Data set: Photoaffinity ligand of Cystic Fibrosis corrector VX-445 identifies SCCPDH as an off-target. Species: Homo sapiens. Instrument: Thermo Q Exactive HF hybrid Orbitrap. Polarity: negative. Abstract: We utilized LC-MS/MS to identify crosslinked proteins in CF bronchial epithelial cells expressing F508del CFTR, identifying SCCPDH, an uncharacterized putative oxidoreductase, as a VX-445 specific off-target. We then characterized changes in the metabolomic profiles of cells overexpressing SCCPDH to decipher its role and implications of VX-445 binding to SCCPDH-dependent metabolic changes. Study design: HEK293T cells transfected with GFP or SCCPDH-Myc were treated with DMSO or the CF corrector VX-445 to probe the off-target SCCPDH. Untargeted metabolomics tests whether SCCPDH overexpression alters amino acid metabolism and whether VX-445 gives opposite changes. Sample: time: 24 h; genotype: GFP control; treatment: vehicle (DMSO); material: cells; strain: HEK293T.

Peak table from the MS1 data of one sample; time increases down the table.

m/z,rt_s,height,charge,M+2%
142.972,265,3.3e4,-,-
155.865,265,1.4e5,-,-
524.299,265,8.6e4,-,-
172.957,265,5.4e4,-,-
208.934,266,1.8e5,-,-
547.021,266,2.3e4,-,-
340.683,266,6.1e4,-,-
286.912,266,3.9e4,-,-
154.947,266,3.7e4,-,-
150.041,266,3.0e4,-,-
194.905,266,2.6e4,-,-
230.988,266,2.4e4,-,-
134.894,266,2.5e5,-,-
153.868,266,2.0e5,-,-
191.816,266,6.0e4,-,-
304.707,266,3.2e4,-,-
140.975,266,3.1e4,-,-
213.871,266,2.7e4,-,-
344.677,266,2.5e4,-,-
249.019,266,3.0e4,-,-
838.008,267,2.7e4,-,-
317.830,267,5.1e4,-,-
213.879,267,2.9e4,-,-
87.973,267,2.7e4,-,-
315.833,267,6.3e4,-,-
157.862,267,3.5e4,-,-
223.839,267,2.7e4,-,-
350.991,267,2.4e4,-,-
171.845,267,2.4e4,-,-
302.991,268,3.1e4,-,-
333.799,268,2.6e4,-,-
139.870,268,2.3e4,-,-
172.842,268,6.0e4,-,-
215.032,268,3.2e4,-,-
465.199,268,2.4e4,-,-
166.017,268,1.3e5,-,-
100.933,268,5.9e4,-,-
169.833,268,3.6e4,-,-
307.002,268,3.2e4,-,-
335.796,268,2.9e4,-,-
421.012,268,2.6e4,-,-
94.925,268,2.5e5,-,-
193.813,268,4.7e4,-,-
210.931,268,4.0e4,-,-
338.686,268,3.8e4,-,-
387.026,268,3.3e4,-,-
153.868,269,2.1e5,-,-
168.836,269,5.6e4,-,-
319.002,269,3.7e4,-,-
154.868,269,3.2e4,-,-
221.842,269,1.3e5,-,-
78.959,269,1.2e5,-,-
342.680,269,5.3e4,-,-
202.993,269,2.7e4,-,-
145.013,269,2.5e4,-,-
180.859,269,2.4e4,-,-
167.836,269,3.0e4,-,-
173.842,269,2.9e4,-,-
256.822,270,1.5e5,-,-
221.902,270,1.3e5,-,-
160.838,270,5.3e4,-,-
188.981,270,2.9e4,-,-
220.987,270,4.3e4,-,-
346.056,270,3.6e4,-,-
128.891,270,2.8e4,-,-
451.002,270,2.4e4,-,-
159.844,270,2.1e5,-,-
253.827,270,1.4e5,-,-
258.819,270,1.4e5,1,40
132.945,270,1.3e5,-,-
367.003,270,4.1e4,-,-
297.869,270,3.1e4,-,-
431.016,270,2.8e4,-,-
219.845,271,1.8e5,-,-
147.029,271,9.6e4,-,-
174.839,271,6.0e4,-,-
168.835,271,5.1e4,-,-
160.845,271,4.7e4,-,-
134.943,271,4.5e4,-,-
334.997,271,3.6e4,-,-
261.892,271,3.3e4,-,-
129.019,271,2.5e4,-,-
196.028,271,2.4e4,-,-
168.831,271,1.7e5,1,-
203.798,271,7.6e4,-,-
223.899,271,4.6e4,-,-
167.001,271,4.6e4,-,-
299.866,271,3.8e4,-,-
298.996,271,2.5e4,-,-
146.866,271,2.3e4,-,-
72.943,271,8.1e4,-,-
150.886,271,6.1e4,-,-
211.874,271,3.8e4,-,-
268.985,271,2.4e4,-,-
263.889,271,2.3e4,-,-
96.922,271,8.2e4,-,-
106.040,271,3.5e4,-,-
151.980,271,2.7e4,-,-
268.801,271,2.4e4,-,-
202.802,271,2.3e4,-,-
118.000,272,1.2e5,-,-
177.912,272,4.0e4,-,-
130.888,272,2.7e4,-,-
119.997,272,2.5e4,-,-
116.003,272,1.8e5,-,-
70.946,272,1.0e5,-,-
199.035,272,6.5e4,-,-
152.883,272,5.7e4,-,-
170.829,272,3.0e4,-,-
197.811,272,7.7e4,-,-
197.038,272,5.7e4,-,-
280.070,272,5.4e4,-,-
256.994,272,4.1e4,-,-
215.868,272,3.8e4,-,-
215.886,272,3.6e4,-,-
179.840,272,1.6e5,-,-
196.811,272,1.4e5,-,-
209.833,272,1.3e5,-,-
195.805,272,5.0e4,-,-
161.849,272,4.3e4,-,-
163.846,272,4.2e4,-,-
183.834,272,4.1e4,-,-
162.834,272,2.9e4,-,-
129.866,272,2.6e4,-,-
282.067,272,2.5e4,-,-
211.830,272,2.4e4,-,-
258.991,272,2.3e4,-,-
153.977,272,2.3e4,-,-
125.872,273,2.4e5,-,-
127.869,273,1.4e5,-,-
197.802,273,5.2e4,-,-
213.889,273,4.0e4,-,-
154.927,273,4.0e4,-,-
254.997,273,3.3e4,-,-
217.865,273,3.0e4,-,-
278.073,273,3.0e4,-,-
181.837,273,1.4e5,-,-
195.805,273,4.2e4,-,-
283.068,273,3.6e4,-,-
197.813,274,5.4e4,-,-
195.806,274,3.2e4,-,-
195.813,274,7.6e4,-,-
439.684,274,2.6e4,-,-
441.681,274,2.6e4,-,-
315.833,275,4.4e4,-,-
195.816,275,2.7e4,-,-
317.830,276,3.6e4,-,-
119.946,277,2.7e4,-,-
126.880,277,2.8e4,-,-
187.860,278,7.6e4,-,-
190.928,278,5.8e4,-,-
102.956,278,4.0e4,-,-
141.867,278,3.1e4,-,-
189.857,279,5.0e4,-,-
136.862,279,7.5e4,-,-
170.833,279,3.0e4,-,-
278.026,280,3.5e4,-,-
246.015,280,3.4e4,-,-
267.997,280,3.2e4,-,-
256.044,280,2.8e4,-,-
399.102,280,3.1e4,-,-
421.084,280,2.3e4,-,-
189.059,280,1.5e5,1,-
144.066,280,6.8e4,-,-
210.038,281,4.9e4,-,-
128.034,281,1.4e5,-,-
182.990,281,4.3e4,-,-
172.962,281,2.9e4,-,-
71.014,281,2.6e4,-,-
146.938,282,3.6e4,-,-
197.807,282,1.1e5,-,-
195.810,282,7.7e4,-,-
170.045,282,3.8e4,-,-
599.321,283,2.4e5,1,7
106.041,285,5.4e4,-,-
597.305,286,5.4e4,1,-
271.062,286,1.2e5,1,-
264.060,286,5.0e4,1,-
146.965,286,3.7e4,-,-
342.076,286,3.1e4,-,-
451.038,287,2.3e4,-,-
432.173,287,4.3e4,-,-
142.050,288,3.5e4,-,-
368.999,288,3.4e4,-,-
435.192,288,1.2e5,-,-
207.107,288,5.6e4,-,-
271.070,288,4.2e4,-,-
172.116,288,2.5e4,-,-
205.095,288,2.4e4,-,-
413.210,289,6.8e4,-,-
387.026,289,3.4e4,-,-
383.015,289,3.1e4,-,-
410.191,289,2.7e4,-,-
273.017,289,4.1e4,-,-
275.092,289,2.6e4,-,-
92.996,289,1.1e5,-,-
373.010,289,5.0e4,-,-
351.005,289,4.5e4,-,-
116.995,289,3.0e4,-,-
333.018,289,3.0e4,-,-
